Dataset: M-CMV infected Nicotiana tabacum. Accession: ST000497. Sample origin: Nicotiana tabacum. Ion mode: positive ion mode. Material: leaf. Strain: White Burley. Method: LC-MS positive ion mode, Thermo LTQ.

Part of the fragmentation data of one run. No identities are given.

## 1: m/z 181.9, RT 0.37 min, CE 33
50-100%: [134.0]
10-50%: [163.8, 135.0, 133.0]
0-10%: [165.0, 162.9, 161.9, 149.0, 136.1]

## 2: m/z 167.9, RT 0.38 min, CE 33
50-100%: [151.0, 149.9]
10-50%: [149.1, 140.1, 122.0, 121.0, 83.8]
0-10%: [138.9, 135.0, 84.8]

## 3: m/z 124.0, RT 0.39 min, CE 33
50-100%: [123.9, 107.0]
0-10%: [106.1, 95.0, 67.9]

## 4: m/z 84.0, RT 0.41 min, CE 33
50-100%: [83.9]
0-10%: [83.0]

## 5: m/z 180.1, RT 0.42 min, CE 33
50-100%: [163.0, 134.0, 132.9]
10-50%: [161.9, 160.9, 135.0, 131.8]
0-10%: [152.1, 151.0, 146.9]

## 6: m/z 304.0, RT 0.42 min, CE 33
50-100%: [286.9]
10-50%: [199.2]
0-10%: [285.3]

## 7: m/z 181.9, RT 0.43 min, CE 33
50-100%: [134.1, 133.1]
10-50%: [164.0, 135.1]
0-10%: [165.0, 163.1, 161.9, 161.0, 148.9, 136.0]

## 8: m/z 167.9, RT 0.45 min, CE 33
50-100%: [151.1, 149.9]
10-50%: [149.0, 140.0, 122.0, 121.0, 83.8]
0-10%: [167.9, 139.0, 123.2]

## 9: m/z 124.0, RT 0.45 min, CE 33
50-100%: [124.0, 106.9]
0-10%: [106.0, 94.9, 68.0]

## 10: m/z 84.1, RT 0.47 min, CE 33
50-100%: [83.8]

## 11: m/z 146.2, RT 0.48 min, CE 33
50-100%: [129.0]
10-50%: [112.0, 75.0, 71.9]
0-10%: [146.1, 127.0, 57.8]

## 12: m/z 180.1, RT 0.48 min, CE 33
50-100%: [162.9, 134.0, 133.0]
10-50%: [162.0, 160.9, 135.0, 132.0]
0-10%: [180.1, 151.0, 123.0]

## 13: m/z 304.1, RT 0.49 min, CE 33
50-100%: [287.0]
10-50%: [286.2, 199.1]
0-10%: [111.0]

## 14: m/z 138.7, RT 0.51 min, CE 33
50-100%: [120.9]
10-50%: [139.0, 129.6, 119.8]
0-10%: [122.0, 111.0, 109.9, 95.0, 93.0, 68.8]

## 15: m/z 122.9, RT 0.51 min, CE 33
50-100%: [104.7]
10-50%: [123.0]

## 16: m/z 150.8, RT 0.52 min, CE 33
50-100%: [132.9]
0-10%: [151.0, 123.0]

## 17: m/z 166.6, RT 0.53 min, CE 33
50-100%: [148.8]
10-50%: [139.0, 134.9, 121.0]
0-10%: [166.6, 152.9, 137.9, 134.0, 123.0, 120.0]

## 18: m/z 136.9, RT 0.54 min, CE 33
50-100%: [137.0, 117.9]
10-50%: [118.9, 109.0, 93.0]
0-10%: [116.9, 95.1, 90.9, 89.8, 81.1]

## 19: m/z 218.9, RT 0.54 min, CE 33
50-100%: [200.9]
10-50%: [218.8]

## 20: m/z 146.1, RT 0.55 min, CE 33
50-100%: [129.1]
10-50%: [112.0, 75.0, 72.0]
0-10%: [146.0, 114.9, 57.8]

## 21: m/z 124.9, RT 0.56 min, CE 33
50-100%: [125.0, 106.8]
10-50%: [96.9, 93.0]
0-10%: [116.9, 116.1, 108.0, 84.9, 82.1, 80.9]

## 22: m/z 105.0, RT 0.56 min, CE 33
50-100%: [86.8]
10-50%: [104.8]

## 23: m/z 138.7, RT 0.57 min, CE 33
50-100%: [129.4, 120.9]
10-50%: [138.9, 120.0, 110.9, 109.9, 94.8, 92.8, 68.9]
0-10%: [94.0]

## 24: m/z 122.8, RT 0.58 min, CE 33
50-100%: [104.8]
0-10%: [123.0, 122.4]

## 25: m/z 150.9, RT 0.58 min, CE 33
50-100%: [132.8]
0-10%: [151.0]

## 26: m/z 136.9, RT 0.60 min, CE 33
50-100%: [136.9, 117.7]
10-50%: [118.8, 92.9]
0-10%: [108.9, 107.9, 102.9, 100.1, 89.9, 80.8]

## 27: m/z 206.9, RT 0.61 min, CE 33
50-100%: [122.9]

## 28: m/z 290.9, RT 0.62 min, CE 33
50-100%: [206.9]

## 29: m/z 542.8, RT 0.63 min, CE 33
50-100%: [458.6]
10-50%: [290.9]
0-10%: [374.6]

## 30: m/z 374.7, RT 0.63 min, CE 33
50-100%: [290.9]

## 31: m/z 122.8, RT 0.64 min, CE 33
50-100%: [122.7]
0-10%: [105.0]

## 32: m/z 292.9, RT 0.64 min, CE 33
50-100%: [209.0]
10-50%: [206.9]
0-10%: [208.0]

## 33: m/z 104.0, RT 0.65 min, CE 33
50-100%: [104.0]

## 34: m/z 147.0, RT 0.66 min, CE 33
50-100%: [130.0]

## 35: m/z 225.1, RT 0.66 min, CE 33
50-100%: [124.0, 101.9]
0-10%: [125.0, 102.9, 73.9]

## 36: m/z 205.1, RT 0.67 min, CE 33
50-100%: [187.2]
10-50%: [186.2, 169.9]
0-10%: [188.0, 169.0]

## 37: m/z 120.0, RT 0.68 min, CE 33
50-100%: [119.9, 101.8, 74.0]

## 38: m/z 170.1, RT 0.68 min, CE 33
50-100%: [151.9, 77.8]
10-50%: [150.9, 141.0, 73.9]
0-10%: [153.0, 134.0, 123.0, 102.0, 55.9]

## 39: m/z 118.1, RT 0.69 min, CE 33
50-100%: [118.0]
0-10%: [100.0]

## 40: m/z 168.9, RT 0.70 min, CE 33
50-100%: [152.1, 77.8]
10-50%: [151.1, 73.8]
0-10%: [141.1, 133.8, 123.0, 121.9, 102.0, 55.9]

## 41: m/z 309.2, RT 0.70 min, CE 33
50-100%: [291.2]
10-50%: [273.2]
0-10%: [274.2]

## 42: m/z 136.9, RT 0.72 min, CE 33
50-100%: [118.9]
10-50%: [108.8, 91.0]

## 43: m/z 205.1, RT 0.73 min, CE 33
50-100%: [187.1]
10-50%: [186.1, 170.0]
0-10%: [188.0, 169.2, 159.2, 158.1]

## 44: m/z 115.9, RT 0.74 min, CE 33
50-100%: [115.9]
10-50%: [69.9]

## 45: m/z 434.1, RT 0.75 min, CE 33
50-100%: [417.0, 255.0]
10-50%: [416.4]

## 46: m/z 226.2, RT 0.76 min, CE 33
50-100%: [123.9]
10-50%: [102.9]
0-10%: [124.8]

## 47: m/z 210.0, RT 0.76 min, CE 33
50-100%: [192.9]

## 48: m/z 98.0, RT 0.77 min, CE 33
50-100%: [97.9]

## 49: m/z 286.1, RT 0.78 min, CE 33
50-100%: [123.9]
0-10%: [269.0, 250.9]

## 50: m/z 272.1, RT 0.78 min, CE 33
50-100%: [254.9]

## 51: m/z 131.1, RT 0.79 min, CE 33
50-100%: [113.9]
10-50%: [131.0]

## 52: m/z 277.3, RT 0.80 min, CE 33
50-100%: [220.1, 219.0]
10-50%: [221.2, 194.1, 163.0, 162.1]
0-10%: [234.3, 195.2, 188.1, 106.0]

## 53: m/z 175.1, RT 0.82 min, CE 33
50-100%: [128.9, 128.0, 111.9]
10-50%: [157.1, 83.9]
0-10%: [158.0, 156.2, 139.8, 116.1, 114.9]

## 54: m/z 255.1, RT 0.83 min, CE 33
50-100%: [122.8]

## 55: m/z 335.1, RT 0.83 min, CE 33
50-100%: [123.0]

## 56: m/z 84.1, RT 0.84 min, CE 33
50-100%: [84.0]

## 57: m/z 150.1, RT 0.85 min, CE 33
50-100%: [150.0]
0-10%: [133.0, 131.9, 131.0, 123.1, 122.2, 121.0, 105.0, 102.9, 88.0]

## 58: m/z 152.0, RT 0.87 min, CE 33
50-100%: [135.1, 123.0]
10-50%: [152.0, 134.4, 132.9, 124.0]
0-10%: [108.9, 106.9, 104.9, 88.9]

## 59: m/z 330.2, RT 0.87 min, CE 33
50-100%: [294.9]
10-50%: [259.1]
0-10%: [313.0, 312.3, 277.0, 240.8, 217.0, 163.0]

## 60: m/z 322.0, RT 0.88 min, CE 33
50-100%: [278.0]

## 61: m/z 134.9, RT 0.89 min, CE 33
50-100%: [88.9]
10-50%: [117.0, 106.8]
0-10%: [116.0]

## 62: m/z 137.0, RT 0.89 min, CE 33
50-100%: [136.0]
10-50%: [136.9]

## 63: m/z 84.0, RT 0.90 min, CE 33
50-100%: [83.8]
0-10%: [56.0]

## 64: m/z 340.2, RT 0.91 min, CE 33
50-100%: [322.1, 175.0]
10-50%: [305.0, 287.2, 189.0]
0-10%: [304.1, 286.6, 171.0, 156.9]

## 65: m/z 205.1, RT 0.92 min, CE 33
50-100%: [187.0]
10-50%: [186.0, 170.0]
0-10%: [187.9, 184.2, 169.2, 168.2, 149.0, 83.9]

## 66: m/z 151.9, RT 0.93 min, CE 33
50-100%: [152.1]
10-50%: [134.8]
0-10%: [136.0, 133.0, 124.1, 123.0, 110.0, 108.9]

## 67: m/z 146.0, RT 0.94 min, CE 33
50-100%: [146.0, 128.0]
10-50%: [129.0, 103.9, 86.9, 85.9]
0-10%: [127.0, 59.9]

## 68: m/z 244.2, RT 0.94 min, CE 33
50-100%: [111.9]
0-10%: [215.1, 84.0]

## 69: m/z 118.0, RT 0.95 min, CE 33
50-100%: [71.9]
10-50%: [118.0]

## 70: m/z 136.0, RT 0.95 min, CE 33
50-100%: [136.0]
10-50%: [89.0]
0-10%: [119.0, 117.8, 116.9, 109.1, 107.8, 106.8, 90.1, 86.0]

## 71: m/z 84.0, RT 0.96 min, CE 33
50-100%: [84.0]

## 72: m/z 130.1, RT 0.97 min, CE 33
50-100%: [130.0]
10-50%: [84.9]
0-10%: [111.9, 111.0, 67.0]

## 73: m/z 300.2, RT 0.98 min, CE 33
50-100%: [264.9]
10-50%: [283.0]
0-10%: [282.4]

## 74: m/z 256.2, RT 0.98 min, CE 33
50-100%: [123.9]

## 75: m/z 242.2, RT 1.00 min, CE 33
50-100%: [225.0]
0-10%: [224.4]

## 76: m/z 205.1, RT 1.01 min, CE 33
50-100%: [187.0]
10-50%: [186.0, 170.0]
0-10%: [187.9, 169.0, 159.0, 149.0, 146.1, 145.1, 130.0]

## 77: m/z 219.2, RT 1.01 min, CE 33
50-100%: [202.0, 97.8, 89.9]
10-50%: [201.1, 187.1, 173.0, 170.1, 130.0]
0-10%: [200.0, 156.1]

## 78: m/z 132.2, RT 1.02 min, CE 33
50-100%: [132.0]
0-10%: [114.0, 112.9, 86.9, 86.0, 84.9, 69.0]

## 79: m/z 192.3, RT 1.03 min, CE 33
50-100%: [174.1]
0-10%: [175.1, 156.0]

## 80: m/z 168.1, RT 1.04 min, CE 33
50-100%: [150.0]

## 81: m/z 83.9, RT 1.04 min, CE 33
50-100%: [83.8]
0-10%: [82.9]

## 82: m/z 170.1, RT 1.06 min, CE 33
50-100%: [123.9]
10-50%: [153.0]

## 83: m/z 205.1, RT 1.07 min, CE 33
50-100%: [187.0]
10-50%: [186.0, 170.2, 169.3]
0-10%: [187.8, 174.1, 168.4, 149.1]

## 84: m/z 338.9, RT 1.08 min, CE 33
50-100%: [170.0]
0-10%: [153.0, 124.0]

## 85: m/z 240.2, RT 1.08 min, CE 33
50-100%: [197.1]
10-50%: [211.0, 198.2]
0-10%: [223.1, 212.1]

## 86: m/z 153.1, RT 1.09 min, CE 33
50-100%: [135.8]
10-50%: [125.0, 106.9]

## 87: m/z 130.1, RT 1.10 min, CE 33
50-100%: [130.0, 83.9]
0-10%: [111.9, 110.9]

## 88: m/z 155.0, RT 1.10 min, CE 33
50-100%: [137.9, 136.9]
10-50%: [108.9, 107.9]
0-10%: [135.9, 107.0]

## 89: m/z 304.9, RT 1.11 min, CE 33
50-100%: [153.0]
0-10%: [286.2, 136.0]

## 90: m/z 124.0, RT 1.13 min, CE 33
50-100%: [124.0]
0-10%: [106.9, 106.0, 67.9]

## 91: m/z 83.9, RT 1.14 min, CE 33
50-100%: [83.9]

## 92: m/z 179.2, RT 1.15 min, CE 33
50-100%: [148.0]
0-10%: [162.0, 150.0, 149.0, 136.0, 130.1, 122.1]

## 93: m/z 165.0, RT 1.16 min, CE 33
50-100%: [132.9]
10-50%: [132.0, 131.0, 107.0, 106.0]
0-10%: [133.9, 121.0, 120.0, 84.9, 83.9]

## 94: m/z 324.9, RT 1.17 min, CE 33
50-100%: [307.2, 163.1]
10-50%: [306.2, 291.9, 96.9]
0-10%: [308.2, 287.5, 279.3, 213.0, 162.2]

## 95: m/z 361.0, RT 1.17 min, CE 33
50-100%: [163.1]
10-50%: [344.1, 342.9, 341.9, 325.1, 324.3, 315.0, 162.1]
0-10%: [213.0, 173.0]

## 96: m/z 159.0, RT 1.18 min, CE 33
50-100%: [159.0]
0-10%: [144.0, 142.0, 140.9, 140.0, 132.0, 118.0]

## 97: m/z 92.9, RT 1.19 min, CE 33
50-100%: [92.9]
10-50%: [74.9, 70.0]
0-10%: [83.0]

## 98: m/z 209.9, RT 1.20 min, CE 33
50-100%: [193.0]
0-10%: [175.0]

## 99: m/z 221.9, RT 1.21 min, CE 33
50-100%: [186.9]
10-50%: [205.0, 204.2, 169.0]
0-10%: [112.8]

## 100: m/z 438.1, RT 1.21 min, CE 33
50-100%: [394.1]
